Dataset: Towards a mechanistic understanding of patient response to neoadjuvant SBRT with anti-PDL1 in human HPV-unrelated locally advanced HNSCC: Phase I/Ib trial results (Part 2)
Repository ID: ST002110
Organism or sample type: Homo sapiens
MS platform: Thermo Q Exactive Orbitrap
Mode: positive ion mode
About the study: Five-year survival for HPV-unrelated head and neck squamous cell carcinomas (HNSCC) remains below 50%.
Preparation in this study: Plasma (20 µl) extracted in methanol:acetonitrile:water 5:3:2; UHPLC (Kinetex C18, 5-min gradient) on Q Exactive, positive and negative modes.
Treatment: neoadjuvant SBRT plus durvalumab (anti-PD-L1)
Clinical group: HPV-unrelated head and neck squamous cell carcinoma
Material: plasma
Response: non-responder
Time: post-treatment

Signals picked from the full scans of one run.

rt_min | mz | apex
2.07 | 340.357 | 1.2e4
2.07 | 540.365 | 1.1e4
2.07 | 766.538 | 9.9e3
2.07 | 764.521 | 9.0e3
2.07 | 294.227 | 7.6e3
2.07 | 742.535 | 5.9e3
2.08 | 326.378 | 3.7e4
2.08 | 225.196 | 3.4e4
2.08 | 104.107 | 1.8e4
2.08 | 765.495 | 7.9e3
2.08 | 132.035 | 7.8e3
2.09 | 371.326 | 3.0e4
2.09 | 366.372 | 8.6e3
2.10 | 158.154 | 1.5e5
2.10 | 209.153 | 5.9e4
2.10 | 113.071 | 4.8e4
2.10 | 432.237 | 1.7e5
2.10 | 460.269 | 2.3e4
2.10 | 241.227 | 1.1e4
2.10 | 86.096 | 7.9e3
2.10 | 310.310 | 5.4e3
2.11 | 286.143 | 2.5e4
2.12 | 144.941 | 1.6e4
2.12 | 850.519 | 6.9e3
2.13 | 820.490 | 5.5e4
2.13 | 225.196 | 2.5e4
2.13 | 822.490 | 2.5e4
2.13 | 284.330 | 2.3e4
2.13 | 235.913 | 6.9e3
2.14 | 415.211 | 2.8e5
2.14 | 300.289 | 1.8e4
2.14 | 281.138 | 1.3e4
2.14 | 145.041 | 1.2e4
2.15 | 437.192 | 6.9e4
2.15 | 212.201 | 6.8e4
2.15 | 453.166 | 3.6e4
2.16 | 844.490 | 1.1e4
2.16 | 136.112 | 8.1e3
2.17 | 307.187 | 8.9e3
2.18 | 140.082 | 2.2e5
2.19 | 428.372 | 2.3e4
2.19 | 104.952 | 1.8e4
2.20 | 821.493 | 3.1e4
2.20 | 145.029 | 2.5e4
2.20 | 131.956 | 1.8e4
2.20 | 145.042 | 1.6e4
2.20 | 147.030 | 1.3e4
2.21 | 429.372 | 6.2e4
2.21 | 133.960 | 2.4e4
2.21 | 848.520 | 1.9e4
2.21 | 810.594 | 1.1e4
2.22 | 281.164 | 3.6e4
2.22 | 129.958 | 2.9e4
2.23 | 188.007 | 1.7e4
2.23 | 186.009 | 2.7e4
2.23 | 131.533 | 2.4e4
2.23 | 144.942 | 1.7e4
2.23 | 252.909 | 1.1e4
2.24 | 144.935 | 2.3e4
2.25 | 253.226 | 2.4e4
2.26 | 81.045 | 2.1e5
2.26 | 84.081 | 1.7e5
2.26 | 113.071 | 1.6e5
2.26 | 95.060 | 3.7e4
2.26 | 84.057 | 2.7e4
2.27 | 145.031 | 2.3e4
2.28 | 284.330 | 1.5e4
2.28 | 112.018 | 1.2e4
2.29 | 148.987 | 3.8e4
2.29 | 102.947 | 1.2e4
2.29 | 254.907 | 1.0e4
2.29 | 823.491 | 1.0e4
2.29 | 104.959 | 8.0e4
2.29 | 106.957 | 4.1e4
2.29 | 145.127 | 2.9e4
2.29 | 144.933 | 2.5e4
2.29 | 144.838 | 2.1e4
2.29 | 834.599 | 1.6e4
2.29 | 147.128 | 1.6e4
2.29 | 705.581 | 1.2e4
2.29 | 80.049 | 1.1e4
2.30 | 145.024 | 1.8e4
2.31 | 171.943 | 9.7e4
2.31 | 90.977 | 6.1e4
2.31 | 173.941 | 4.5e4
2.31 | 123.964 | 4.5e4
2.31 | 526.292 | 2.9e4
2.31 | 145.033 | 2.8e4
2.31 | 144.925 | 1.4e4
2.32 | 143.974 | 1.6e4
2.32 | 106.951 | 9.5e3
2.32 | 96.922 | 9.3e3
2.32 | 131.533 | 2.2e4
2.35 | 105.042 | 2.7e5
2.35 | 144.837 | 2.1e4
2.35 | 145.128 | 1.7e4
2.36 | 145.023 | 2.7e4
2.36 | 144.941 | 2.5e4
2.38 | 74.096 | 8.6e4
2.38 | 725.556 | 4.1e4
2.38 | 121.974 | 3.2e4
2.38 | 145.023 | 2.6e4
2.38 | 253.227 | 2.2e4
2.38 | 158.964 | 1.7e4
2.38 | 144.941 | 1.7e4
2.38 | 496.339 | 1.2e4
2.38 | 524.274 | 1.1e4
2.38 | 754.534 | 9.8e3
2.38 | 502.292 | 4.3e4
2.38 | 104.107 | 2.0e4
2.38 | 144.933 | 1.7e4
2.38 | 352.357 | 1.6e4
2.38 | 828.550 | 1.6e4
2.38 | 107.966 | 9.7e3
2.38 | 794.566 | 9.1e3
2.40 | 84.057 | 1.1e4
2.41 | 806.567 | 9.7e4
2.41 | 726.559 | 1.5e4
2.41 | 689.558 | 1.1e4
2.41 | 839.511 | 8.2e3
2.43 | 81.045 | 8.9e4
2.43 | 113.071 | 8.5e4
2.43 | 322.295 | 1.6e4
2.43 | 327.250 | 1.5e4
2.43 | 125.090 | 1.3e4
2.43 | 144.930 | 1.2e4
2.43 | 85.084 | 6.6e3
2.44 | 129.957 | 2.0e4
2.44 | 144.934 | 1.9e4
2.44 | 795.570 | 1.2e4
2.44 | 145.026 | 1.0e4
2.44 | 792.549 | 5.7e3
2.45 | 312.325 | 9.6e3
2.48 | 675.675 | 1.8e4
2.48 | 321.315 | 9.4e3
2.49 | 478.292 | 4.6e4
2.49 | 542.323 | 1.4e4
2.49 | 500.274 | 1.4e4
2.49 | 145.033 | 8.9e3
2.49 | 546.352 | 8.3e3
2.49 | 782.060 | 7.2e3
2.50 | 781.052 | 8.7e3
2.50 | 145.041 | 5.1e3
2.50 | 822.534 | 3.3e3
2.51 | 131.533 | 4.1e4
2.51 | 88.112 | 3.1e4
2.51 | 729.590 | 1.5e4
2.51 | 84.057 | 1.3e4
2.51 | 479.295 | 1.3e4
2.51 | 525.373 | 8.1e3
2.51 | 158.964 | 7.9e3
2.51 | 794.060 | 7.7e3
2.51 | 812.671 | 5.2e3
2.51 | 176.143 | 4.6e3
2.51 | 103.050 | 4.0e3
2.52 | 769.559 | 1.1e4
2.52 | 129.958 | 8.8e3
2.52 | 90.507 | 7.0e3
2.52 | 829.552 | 6.1e3
2.52 | 767.575 | 5.5e3
2.52 | 113.017 | 5.2e3
2.52 | 792.587 | 4.0e3
2.53 | 148.987 | 1.0e4
2.53 | 145.127 | 7.5e3
2.53 | 144.934 | 5.9e3
2.53 | 138.906 | 5.4e3
2.53 | 145.024 | 5.2e3
2.53 | 293.097 | 5.0e3
2.53 | 814.622 | 4.7e3
2.54 | 654.330 | 1.8e4
2.54 | 637.304 | 1.5e4
2.54 | 844.488 | 5.0e3
2.54 | 780.551 | 1.7e5
2.54 | 524.370 | 3.2e4
2.54 | 689.558 | 1.1e4
2.54 | 830.566 | 1.1e4
2.54 | 794.566 | 8.9e3
2.54 | 802.535 | 8.6e3
2.54 | 839.511 | 8.4e3
2.54 | 144.837 | 6.5e3
2.54 | 753.587 | 5.0e3
2.54 | 751.572 | 4.8e3
2.54 | 132.035 | 4.7e3
2.54 | 768.550 | 4.5e3
2.54 | 753.556 | 4.3e3
2.55 | 789.610 | 4.1e3
2.55 | 846.495 | 2.6e3
2.56 | 104.107 | 1.7e4
2.56 | 145.033 | 5.4e3
2.57 | 360.362 | 2.5e3
2.57 | 468.308 | 7.1e3
2.59 | 496.339 | 1.1e4
2.59 | 568.339 | 8.6e3
2.59 | 556.441 | 5.7e3
2.59 | 745.556 | 4.7e3
2.59 | 706.536 | 3.4e3
2.59 | 733.613 | 3.0e3
2.59 | 504.307 | 2.7e3
2.60 | 733.556 | 8.1e3
2.60 | 424.362 | 7.2e3
